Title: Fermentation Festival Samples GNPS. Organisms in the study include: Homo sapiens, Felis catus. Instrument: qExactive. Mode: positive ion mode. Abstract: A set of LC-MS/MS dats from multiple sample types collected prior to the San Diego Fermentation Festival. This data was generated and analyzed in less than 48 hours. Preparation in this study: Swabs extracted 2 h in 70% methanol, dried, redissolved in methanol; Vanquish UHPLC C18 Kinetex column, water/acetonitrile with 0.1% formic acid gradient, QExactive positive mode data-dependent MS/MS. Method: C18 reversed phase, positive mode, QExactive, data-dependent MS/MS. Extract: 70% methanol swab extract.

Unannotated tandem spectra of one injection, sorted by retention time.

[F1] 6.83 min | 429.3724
107.0858 17 / 109.1013 24 / 121.1012 15 / 123.1169 12 / 133.1011 13 / 135.1167 17 / 145.1010 14 / 147.1167 16 / 149.1323 15 / 157.1011 12 / 159.1167 24 / 173.1324 12 / 175.1115 24 / 253.1946 21 / 271.2058 18 / 281.2262 15 / 295.2414 18 / 299.2363 16 / 313.2524 14 / 393.3511 93 / 411.3618 100 / 429.3730 45

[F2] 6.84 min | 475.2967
251.0463 45 / 307.1088 100 / 363.1714 90 / 419.2346 1

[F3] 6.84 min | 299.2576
107.0857 33 / 109.1015 60 / 111.1167 30 / 119.0859 9 / 121.1016 30 / 123.1170 52 / 127.1117 18 / 133.1011 28 / 135.1169 16 / 137.1325 9 / 141.0546 24 / 141.1274 100 / 147.1168 20 / 149.1322 17 / 151.1112 6 / 161.1324 8 / 163.1483 7 / 165.1265 7 / 235.2421 8 / 245.2263 23 / 253.2521 17 / 263.2352 16

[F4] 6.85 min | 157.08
111.0811 2 / 111.1170 4 / 115.9642 100 / 121.1009 4 / 129.0693 3 / 133.9741 14 / 139.1115 12 / 142.0781 2 / 157.0836 45

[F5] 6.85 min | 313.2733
107.0860 36 / 109.1015 60 / 111.1171 36 / 119.0856 24 / 121.1013 26 / 123.1169 62 / 127.1115 14 / 133.1012 36 / 135.1165 17 / 137.1327 28 / 141.1273 100 / 147.1168 29 / 149.1326 22 / 155.1430 40 / 161.1324 25 / 163.1478 18 / 165.1270 14 / 175.1480 21 / 235.2417 16 / 245.2260 51 / 253.2518 36 / 263.2367 23

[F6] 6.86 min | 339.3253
107.0859 59 / 109.1014 65 / 111.0806 28 / 111.1171 41 / 121.1012 91 / 123.1169 36 / 125.0961 33 / 129.0908 17 / 135.1168 97 / 137.1325 9 / 139.1117 52 / 149.1323 100 / 153.1272 41 / 163.1480 55 / 167.1429 23 / 177.1636 44 / 181.1579 10 / 191.1795 22 / 195.1741 18 / 205.1953 22 / 303.3033 37 / 321.3142 9

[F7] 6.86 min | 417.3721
105.0701 13 / 109.1013 17 / 111.1170 9 / 121.1016 8 / 123.1171 11 / 125.0597 11 / 133.1014 12 / 135.1168 10 / 145.1010 10 / 147.1165 10 / 149.1327 10 / 159.1167 32 / 161.1322 13 / 173.1323 9 / 187.1481 9 / 201.1630 15 / 213.1630 10 / 227.1796 9 / 241.1944 9 / 255.2102 8 / 381.3512 53 / 399.3621 100

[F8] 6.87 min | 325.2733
107.0859 34 / 109.1014 38 / 121.1014 49 / 123.1168 21 / 125.0964 8 / 131.0856 10 / 133.1009 11 / 135.1168 57 / 137.1325 15 / 141.1273 15 / 149.0960 10 / 149.1326 21 / 153.1273 100 / 161.1325 9 / 163.1116 10 / 183.1382 28 / 219.2108 8 / 233.2267 22 / 243.2102 16 / 251.2369 18 / 261.2208 22 / 279.2306 27

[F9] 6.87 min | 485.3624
109.1014 41 / 121.1013 14 / 123.1169 44 / 133.1013 11 / 135.1170 13 / 137.1324 100 / 149.1323 16 / 159.1169 10 / 161.1322 19 / 173.1323 14 / 179.1794 14 / 191.1792 20 / 199.1481 10 / 201.1635 19 / 207.1377 10 / 233.1537 13 / 245.1532 23 / 247.1692 16 / 351.3043 13 / 379.3372 12 / 425.3413 46 / 485.3593 19

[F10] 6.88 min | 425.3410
105.0702 17 / 107.0859 18 / 109.1015 24 / 119.0857 14 / 121.1013 25 / 123.1169 13 / 133.1011 33 / 135.1169 25 / 147.1167 41 / 149.1326 18 / 159.1169 21 / 161.1324 100 / 163.1480 12 / 175.1477 11 / 189.1637 34 / 191.1792 55 / 199.1482 13 / 203.1794 20 / 217.1595 15 / 217.1948 25 / 233.1534 13 / 425.3427 29

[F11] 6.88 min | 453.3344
107.0860 5 / 109.1013 9 / 121.1014 8 / 123.1168 6 / 133.1012 6 / 135.1169 7 / 147.1168 6 / 149.1326 6 / 161.1321 7 / 179.1060 5 / 185.1319 10 / 187.1478 6 / 189.1272 5 / 189.1634 8 / 191.1792 18 / 203.1427 14 / 203.1774 9 / 217.1950 5 / 393.3149 7 / 407.3305 37 / 435.3253 28 / 453.3357 100

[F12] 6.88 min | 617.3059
140.0005 5 / 179.0679 41 / 195.0638 8 / 246.2476 5 / 259.0336 74 / 269.1352 82 / 275.0292 21 / 287.1020 10 / 290.3462 4 / 315.0969 100 / 331.0912 27 / 333.1064 9 / 351.1415 10 / 389.1707 30 / 447.8814 5 / 479.2106 5 / 487.1719 8 / 515.2370 24 / 543.2298 18 / 561.2397 9 / 617.3079 79

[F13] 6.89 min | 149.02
105.0338 71 / 107.0858 1 / 111.0443 1 / 121.0285 18 / 121.0648 1 / 121.1012 3 / 131.0492 3 / 149.0233 100

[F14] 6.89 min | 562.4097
101.0601 8 / 109.1015 20 / 123.1169 19 / 135.1170 7 / 137.1324 34 / 149.1323 7 / 161.1324 12 / 179.1789 15 / 189.1634 11 / 191.1794 28 / 203.1786 7 / 207.1374 9 / 217.1946 10 / 233.1529 10 / 235.1691 10 / 245.1532 9 / 247.1691 11 / 275.1996 8 / 301.2157 8 / 379.3342 8 / 425.3407 100 / 485.3610 9

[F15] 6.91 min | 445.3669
107.0857 17 / 109.1014 25 / 111.1171 18 / 119.0856 14 / 121.1013 22 / 123.1169 15 / 133.1011 25 / 135.1167 30 / 145.1012 24 / 147.1167 20 / 149.1323 17 / 159.1167 16 / 161.1324 15 / 163.1485 18 / 173.0962 19 / 191.1064 18 / 367.3364 17 / 381.3519 20 / 385.3465 25 / 409.3463 47 / 427.3571 58 / 445.3703 100

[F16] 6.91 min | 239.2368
105.0335 12 / 108.1361 3 / 109.1014 100 / 111.1169 3 / 123.1171 27 / 137.1326 5 / 151.1480 4 / 153.0903 3 / 163.0755 15

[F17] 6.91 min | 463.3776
105.0704 37 / 107.0857 46 / 109.1015 51 / 111.1173 38 / 121.1016 36 / 123.1170 42 / 133.1012 48 / 135.1164 53 / 145.1010 49 / 147.1167 46 / 149.1327 35 / 159.1166 49 / 163.1478 42 / 199.1486 30 / 275.2725 41 / 321.2402 40 / 367.3356 47 / 381.3511 89 / 385.3455 36 / 409.3461 100 / 427.3570 80 / 445.3692 34

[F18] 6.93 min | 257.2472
101.0601 13 / 103.0758 100 / 107.0860 11 / 109.1016 20 / 111.0806 8 / 117.0914 37 / 119.8875 5 / 121.1011 21 / 125.0962 11 / 131.1069 8 / 135.1167 13 / 139.1117 8 / 140.0685 6 / 149.1322 10 / 173.1537 6 / 219.2106 6 / 257.2462 43

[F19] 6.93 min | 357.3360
101.0600 9 / 107.0859 56 / 109.1014 61 / 111.0807 31 / 111.1169 37 / 115.0755 16 / 121.1013 84 / 123.1169 36 / 125.0962 36 / 135.1168 100 / 139.1118 51 / 149.1324 90 / 153.1275 33 / 163.1480 57 / 167.1433 28 / 177.1635 33 / 181.1589 21 / 191.1795 23 / 195.1744 24 / 205.1949 26 / 303.3033 36 / 321.3150 19

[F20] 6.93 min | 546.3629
151.0756 2 / 169.0495 3 / 177.0544 10 / 179.0700 11 / 195.0647 5 / 197.0802 1 / 205.0492 9 / 207.0650 22 / 223.0598 36 / 225.0753 3 / 233.0441 4 / 241.0704 7 / 251.0547 100 / 269.0653 27 / 279.1224 12 / 297.1330 6 / 307.1169 9 / 325.1274 7 / 447.3458 1

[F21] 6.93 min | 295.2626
105.0703 21 / 107.0858 50 / 109.1015 83 / 111.1171 27 / 119.0859 42 / 121.1014 51 / 123.1169 36 / 133.1014 65 / 135.1170 42 / 137.0961 27 / 147.1166 54 / 149.1326 48 / 151.1117 33 / 161.1324 43 / 163.1480 29 / 165.1270 24 / 175.1486 36 / 189.1637 25 / 221.1171 28 / 245.2259 100 / 263.2370 58 / 277.2162 24

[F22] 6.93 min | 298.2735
103.0758 54 / 107.0858 6 / 109.1014 47 / 111.0805 7 / 111.1172 9 / 117.0911 30 / 121.1009 10 / 123.1170 17 / 125.0959 6 / 131.1061 6 / 135.1168 22 / 136.1202 11 / 145.1224 9 / 149.1333 7 / 150.1355 5 / 164.1513 6 / 173.1534 6 / 239.2357 6 / 257.2469 100

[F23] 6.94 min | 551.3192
313.2044 4 / 331.2160 3 / 364.9690 1 / 393.1872 2 / 421.1826 3 / 447.3428 1 / 449.2504 32 / 451.2657 10 / 477.2449 23 / 477.3148 1 / 495.2555 8 / 551.3167 100

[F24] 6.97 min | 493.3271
101.0613 1 / 133.1008 2 / 135.1156 2 / 143.9241 2 / 157.1002 2 / 193.1208 2 / 241.8993 2 / 307.1113 2 / 363.1689 4 / 364.1729 18 / 433.3093 12 / 493.3286 100

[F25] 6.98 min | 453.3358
105.0703 19 / 107.0858 33 / 109.1014 49 / 119.0857 35 / 121.1013 74 / 123.1167 27 / 133.1012 36 / 135.1168 29 / 137.1326 16 / 147.1166 32 / 149.1323 20 / 161.1327 16 / 163.1481 18 / 175.1478 21 / 177.1635 24 / 189.1635 100 / 191.1790 44 / 201.1644 18 / 203.1796 76 / 357.2420 23 / 435.3285 26 / 453.3358 77

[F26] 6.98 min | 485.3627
109.1015 32 / 121.1013 11 / 123.1170 37 / 135.1169 9 / 137.1324 100 / 149.1324 13 / 161.1323 9 / 173.1325 15 / 179.1789 12 / 201.1637 15 / 205.1223 8 / 219.1380 8 / 227.1791 8 / 231.1377 11 / 245.1534 17 / 247.1691 12 / 275.2004 11 / 287.1995 9 / 301.2160 10 / 351.3041 12 / 379.3367 9 / 425.3411 29

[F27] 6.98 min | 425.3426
105.0701 12 / 107.0858 26 / 109.1015 31 / 111.0441 11 / 119.0858 15 / 121.1013 28 / 123.1170 21 / 133.1011 32 / 135.1171 26 / 137.1324 14 / 147.1169 36 / 149.1324 20 / 159.1169 18 / 161.1324 100 / 175.1478 13 / 189.1635 35 / 191.1791 47 / 203.1790 16 / 217.1590 22 / 217.1946 20 / 235.1687 13 / 425.3406 56

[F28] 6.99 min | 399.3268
107.0856 60 / 109.1015 74 / 119.0858 31 / 121.1014 78 / 123.1168 41 / 133.1011 44 / 135.1168 100 / 147.1165 76 / 149.1322 55 / 161.1325 31 / 163.1480 35 / 175.1483 23 / 177.1270 37 / 177.1640 30 / 181.1219 28 / 189.1632 31 / 191.1793 27 / 195.1375 53 / 203.1792 62 / 207.1375 49 / 217.1952 33 / 399.3239 100

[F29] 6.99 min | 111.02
102.9568 100

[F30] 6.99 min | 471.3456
105.0700 6 / 107.0859 9 / 109.1017 28 / 119.0856 6 / 121.1014 31 / 123.1167 6 / 133.1012 20 / 135.1163 16 / 137.1324 8 / 147.1169 21 / 149.1326 10 / 161.1323 20 / 175.1476 6 / 189.1635 18 / 191.1796 16 / 203.1797 18 / 217.1954 7 / 411.3280 6 / 425.3409 18 / 435.3262 15 / 453.3344 36 / 471.3520 100

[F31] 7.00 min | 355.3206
109.1014 100 / 111.1171 82 / 113.0966 22 / 121.1013 31 / 123.1170 56 / 125.0959 11 / 125.1325 17 / 127.1118 12 / 133.1013 11 / 135.1167 26 / 137.1321 28 / 147.1169 13 / 149.1327 18 / 151.1483 12 / 161.1324 13 / 163.1480 18 / 203.1799 10 / 285.0089 19 / 291.3044 14 / 301.2885 22 / 313.2932 21 / 319.2999 25

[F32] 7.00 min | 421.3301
107.0858 24 / 109.1015 41 / 121.1014 38 / 123.1168 20 / 135.1167 73 / 147.1168 22 / 149.1324 20 / 159.1163 18 / 163.1480 20 / 171.1167 22 / 173.1320 19 / 181.1217 19 / 185.1323 27 / 199.1479 31 / 217.1583 18 / 235.1686 44 / 245.1537 31 / 275.2731 100 / 339.3041 18 / 375.3254 49 / 385.3091 20 / 403.3238 18

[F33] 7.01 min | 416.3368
109.1015 14 / 111.1173 3 / 113.0598 4 / 115.0755 8 / 123.1170 9 / 125.0598 100 / 125.1323 2 / 137.1321 3 / 143.0702 67 / 151.1483 2 / 221.2258 2 / 239.2366 16 / 257.2465 1

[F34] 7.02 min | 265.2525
107.0860 26 / 109.1015 53 / 111.0806 9 / 111.1171 30 / 113.0963 5 / 121.1013 54 / 123.1167 25 / 125.0962 5 / 125.1325 8 / 135.1169 57 / 137.1325 13 / 139.1115 7 / 149.1324 40 / 151.1476 9 / 153.1270 5 / 163.1479 23 / 165.1639 8 / 177.1637 13 / 191.1792 11 / 205.1944 2 / 247.2418 64 / 265.2522 100

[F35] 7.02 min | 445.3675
105.0704 18 / 107.0856 24 / 109.1016 39 / 111.0807 11 / 121.1012 25 / 123.0805 100 / 123.1171 21 / 133.1008 19 / 135.0805 22 / 135.1169 10 / 145.1011 18 / 147.1166 22 / 151.0757 36 / 153.0911 23 / 159.1164 25 / 163.1482 18 / 169.0858 19 / 175.1482 10 / 331.2982 21 / 359.0296 33 / 409.3441 28 / 427.3581 43

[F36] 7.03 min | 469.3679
107.0857 10 / 109.1014 40 / 121.1012 15 / 123.1169 41 / 135.1168 17 / 137.1324 100 / 147.1165 10 / 149.1324 15 / 161.1322 11 / 171.1165 15 / 173.1324 14 / 179.1794 10 / 185.1324 18 / 199.1479 19 / 201.1635 12 / 211.1480 17 / 213.1635 22 / 239.1793 11 / 241.1946 23 / 253.1949 14 / 391.3353 28 / 409.3460 26

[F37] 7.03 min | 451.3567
105.0703 6 / 107.0856 8 / 109.1012 5 / 119.0859 4 / 121.1014 4 / 131.0855 7 / 133.1010 5 / 135.1169 5 / 145.1011 7 / 147.1166 6 / 149.1328 4 / 159.1168 6 / 161.1319 4 / 173.1327 4 / 175.1478 7 / 187.1479 100 / 189.1635 17 / 191.1792 4 / 201.1635 74 / 203.1791 13 / 253.1946 4 / 391.3358 11

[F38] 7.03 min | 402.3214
109.1014 74 / 111.0443 100 / 111.0805 6 / 111.1171 10 / 123.1171 43 / 125.1328 5 / 129.0548 89 / 137.1328 23 / 147.0653 17 / 151.1483 7 / 217.0515 4 / 221.2260 9 / 239.2365 73 / 297.9415 4

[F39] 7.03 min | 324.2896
107.0858 34 / 109.1013 38 / 111.0808 26 / 111.1169 33 / 115.0755 14 / 121.1013 55 / 123.1171 24 / 125.0962 34 / 135.1168 75 / 137.1323 13 / 139.1115 39 / 149.1323 70 / 151.1483 11 / 153.1271 38 / 163.1479 53 / 167.1429 19 / 177.1636 40 / 181.1586 19 / 191.1789 28 / 195.1742 12 / 247.2416 100 / 265.2523 49

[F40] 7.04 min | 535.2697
109.1008 1 / 125.0947 1 / 131.1561 1 / 179.1044 1 / 189.1119 1 / 195.0992 9 / 197.0774 1 / 206.9971 1 / 235.1306 1 / 317.2089 1 / 335.2185 18 / 391.2074 5 / 435.2497 3 / 447.2145 3 / 467.1547 1 / 506.2250 1 / 507.2753 11 / 517.3792 1 / 535.2644 100

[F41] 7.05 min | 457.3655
107.0859 26 / 109.1014 61 / 121.1013 30 / 123.1170 41 / 133.1012 22 / 135.1168 26 / 137.1322 69 / 149.1327 20 / 161.1322 37 / 173.1326 24 / 175.1487 32 / 187.1481 25 / 191.1793 26 / 199.1478 28 / 201.1635 100 / 205.1580 21 / 219.1743 25 / 229.1951 23 / 289.2172 33 / 379.3361 51 / 421.3452 59 / 439.3571 47

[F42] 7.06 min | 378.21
237.0573 2 / 243.0680 2 / 255.0661 3 / 257.0831 4 / 331.1343 2 / 333.1502 13 / 335.1662 76 / 337.1818 87 / 351.1620 1 / 353.1772 12 / 355.1924 100

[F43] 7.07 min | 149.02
103.0546 1 / 105.0338 66 / 107.0857 1 / 111.0439 1 / 121.0286 16 / 121.0395 3 / 121.1014 2 / 131.0493 3 / 149.0233 100

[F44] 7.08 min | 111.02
102.9565 100 / 106.0151 43

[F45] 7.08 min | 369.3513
105.0701 15 / 107.0857 21 / 109.1014 58 / 119.0855 14 / 121.1013 23 / 123.1170 24 / 133.1013 23 / 135.1168 56 / 137.1323 12 / 147.1167 100 / 149.1324 32 / 161.1323 79 / 175.1480 30 / 189.1636 20 / 203.1795 14 / 215.1789 19 / 229.1951 13 / 233.2261 12 / 243.2102 21 / 259.2424 20 / 273.2567 12 / 369.3512 93

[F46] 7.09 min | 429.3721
107.0858 30 / 109.0650 17 / 109.1012 37 / 119.0859 20 / 121.1011 42 / 131.0854 20 / 135.1167 100 / 145.1012 17 / 147.1166 21 / 149.1322 39 / 157.1009 21 / 159.1169 21 / 161.1324 16 / 163.1478 33 / 175.1118 16 / 177.1630 21 / 185.1319 15 / 239.1793 20 / 253.1949 17 / 275.2728 74 / 393.3520 38 / 411.3652 35

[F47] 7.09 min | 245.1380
107.0860 19 / 109.1015 3 / 113.9057 2 / 125.0961 100 / 135.0804 8 / 135.1172 2 / 153.0904 8 / 171.1011 23 / 189.1120 62 / 198.1674 3 / 227.1273 9 / 227.1795 3 / 245.1371 36

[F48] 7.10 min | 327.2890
107.0857 36 / 109.1014 100 / 111.1171 47 / 119.0857 29 / 121.1013 32 / 123.1170 80 / 133.1014 36 / 135.1171 25 / 137.1324 38 / 141.1272 98 / 147.1169 42 / 149.1322 27 / 151.1118 19 / 155.1431 91 / 161.1323 36 / 163.1478 31 / 175.1481 23 / 235.2423 23 / 245.2258 59 / 253.2519 38 / 263.2367 31 / 281.2469 22

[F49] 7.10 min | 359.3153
103.0758 4 / 109.1015 89 / 111.1172 31 / 123.1172 43 / 137.1327 20 / 151.1476 5 / 285.2768 25 / 341.3053 100

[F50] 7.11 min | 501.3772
107.0859 10 / 109.1015 9 / 111.1173 2 / 123.0804 2 / 123.1169 5 / 125.0961 59 / 135.0802 7 / 143.1067 5 / 153.0907 8 / 171.1017 19 / 189.1119 67 / 223.8537 2 / 227.1274 100 / 239.2374 5 / 239.9449 1 / 245.1131 2 / 245.1379 47 / 257.2471 6 / 276.8210 1 / 313.2732 67 / 447.3522 2 / 483.3669 6

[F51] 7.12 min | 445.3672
105.0702 59 / 107.0858 77 / 109.1014 100 / 119.0856 58 / 121.1012 87 / 123.1170 63 / 133.1012 61 / 135.1168 75 / 145.1010 62 / 147.1167 84 / 149.1324 83 / 159.1167 64 / 161.1321 56 / 163.1482 57 / 189.1637 54 / 191.1065 67 / 203.1792 53 / 287.2003 49 / 341.3201 64 / 343.3355 79 / 427.3571 100 / 445.3683 61

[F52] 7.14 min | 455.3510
109.1014 39 / 121.1012 22 / 123.1169 37 / 135.1167 21 / 137.1324 100 / 147.1166 23 / 149.1324 20 / 161.1322 25 / 173.1324 20 / 177.1270 17 / 185.1322 16 / 187.1479 73 / 189.1634 20 / 191.1791 45 / 199.1479 20 / 203.1791 18 / 205.1584 19 / 215.1429 29 / 217.1584 24 / 227.1791 21 / 377.3197 33 / 395.3300 39

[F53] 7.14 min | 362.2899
107.0859 13 / 109.0650 4 / 109.1012 16 / 111.0074 2 / 117.0699 4 / 125.0962 8 / 135.0803 11 / 154.1222 27 / 155.1070 5 / 173.1170 4 / 186.1486 100 / 216.7697 2 / 239.1120 2 / 321.2101 3 / 339.2215 3

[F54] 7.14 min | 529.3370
109.1018 2 / 121.1008 2 / 137.1322 2 / 151.0752 26 / 153.0183 7 / 171.0282 6 / 179.0700 2 / 195.0649 20 / 197.0806 6 / 199.0231 2 / 223.0601 26 / 227.0917 9 / 251.0546 100 / 251.1272 10 / 268.7854 2 / 269.0653 40 / 279.1225 4 / 283.1546 2 / 482.0073 2 / 485.9968 2

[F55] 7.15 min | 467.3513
109.1014 42 / 119.0856 17 / 121.1013 24 / 123.1170 23 / 133.1011 17 / 145.1010 19 / 147.1166 16 / 151.1116 38 / 159.1166 17 / 161.1323 15 / 173.1325 18 / 175.1480 81 / 187.1479 100 / 189.1635 32 / 199.1481 22 / 201.1635 80 / 213.1634 15 / 215.1792 21 / 269.2260 69 / 389.3198 17 / 407.3304 24 / 467.3507 31

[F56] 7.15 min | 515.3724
109.1014 13 / 119.0856 17 / 121.1012 17 / 133.1011 22 / 135.1168 19 / 147.1166 34 / 159.1167 13 / 161.1323 32 / 163.1479 12 / 173.1324 18 / 175.1476 14 / 187.1478 58 / 189.1635 26 / 191.1431 14 / 191.1792 100 / 203.1791 27 / 205.1587 17 / 215.1790 13 / 217.1948 16 / 233.1537 14 / 377.3196 17 / 395.3303 34

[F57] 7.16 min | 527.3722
109.1014 32 / 119.0858 14 / 121.1013 15 / 123.1169 20 / 133.1011 13 / 151.1116 65 / 159.1166 12 / 161.1327 11 / 173.1324 15 / 175.1480 67 / 187.1479 100 / 189.1636 32 / 199.1481 14 / 201.1636 64 / 215.1791 17 / 219.1738 12 / 269.2259 56 / 357.2424 12 / 407.3313 18 / 449.3414 11 / 467.3514 14 / 486.3625 15

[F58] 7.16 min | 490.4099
107.0857 14 / 109.1014 15 / 111.1173 2 / 123.1171 9 / 125.0962 53 / 125.1322 2 / 137.1321 6 / 143.1060 10 / 151.1474 3 / 176.8974 1 / 185.1162 3 / 199.1334 17 / 217.1434 60 / 239.2366 26 / 257.2462 3 / 313.2731 100 / 455.3727 64

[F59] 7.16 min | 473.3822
106.0504 7 / 107.0860 32 / 109.1016 39 / 111.1171 7 / 113.8767 4 / 123.1173 16 / 125.0962 96 / 135.1168 6 / 137.1330 10 / 143.1069 16 / 147.1174 4 / 193.0849 5 / 199.1323 15 / 217.1432 74 / 239.2368 7 / 313.2737 100 / 396.3701 7 / 414.3813 16 / 455.3734 35 / 458.0493 4 / 463.7822 4

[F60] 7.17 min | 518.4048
107.0859 4 / 109.1014 7 / 123.1171 3 / 125.0962 40 / 135.0802 4 / 143.1067 2 / 153.0910 4 / 171.1013 18 / 189.1120 50 / 227.1275 100 / 239.2375 5 / 245.1381 34 / 257.2463 1 / 313.2732 52 / 477.3343 1 / 483.3681 43
